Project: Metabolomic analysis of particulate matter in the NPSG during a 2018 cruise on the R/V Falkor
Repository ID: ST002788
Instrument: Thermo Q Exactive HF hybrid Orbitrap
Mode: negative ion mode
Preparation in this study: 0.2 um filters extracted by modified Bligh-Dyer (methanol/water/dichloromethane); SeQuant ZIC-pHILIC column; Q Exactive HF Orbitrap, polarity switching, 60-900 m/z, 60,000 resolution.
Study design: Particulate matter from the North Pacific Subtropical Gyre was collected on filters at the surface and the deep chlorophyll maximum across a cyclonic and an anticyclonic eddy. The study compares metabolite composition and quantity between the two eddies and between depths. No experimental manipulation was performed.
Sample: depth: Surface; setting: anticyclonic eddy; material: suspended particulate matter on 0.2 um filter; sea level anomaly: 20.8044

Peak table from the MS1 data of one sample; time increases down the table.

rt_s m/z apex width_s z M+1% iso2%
643 273.135 9.7e4 6 - - -
644 221.067 1.5e5 38 - - -
645 213.149 1.7e5 35 - - -
646 145.050 6.0e5 6 - - -
646 120.056 4.6e5 5 - - -
646 60.870 4.5e5 15 - - -
646 121.051 4.1e5 19 - - -
646 148.051 4.0e5 4 - - -
646 134.035 3.8e5 6 - - -
646 163.062 3.6e5 4 - - -
646 171.067 3.4e5 5 - - -
646 175.061 3.1e5 45 - - -
646 68.013 3.0e5 10 - - -
646 130.040 2.9e5 9 - - -
646 122.035 2.7e5 10 - - -
646 133.051 2.6e5 11 - - -
646 199.170 2.6e5 207 - - -
646 123.055 2.6e5 10 - - -
646 98.024 2.4e5 16 - - -
646 150.066 2.2e5 6 - - -
646 186.078 1.8e5 10 - - -
646 110.035 1.7e5 8 - - -
646 124.051 1.7e5 9 - - -
646 121.040 1.2e5 19 - - -
646 150.950 1.1e5 12 - - -
647 91.029 6.5e5 5 - - -
647 105.045 3.6e5 11 - - -
647 73.028 3.4e5 134 - - -
647 136.051 3.3e5 5 - - -
647 227.352 1.9e5 34 - - -
648 61.001 6.2e5 10 - - -
648 203.056 8.6e4 12 - - -
649 123.901 3.5e5 147 - - -
649 61.998 1.6e5 11 - - -
650 60.957 2.9e5 34 - - -
650 317.055 2.8e5 18 - - -
650 194.996 2.1e5 13 - - -
650 60.974 1.6e5 16 - - -
650 291.145 8.1e4 11 - - -
651 87.044 2.5e5 78 - - -
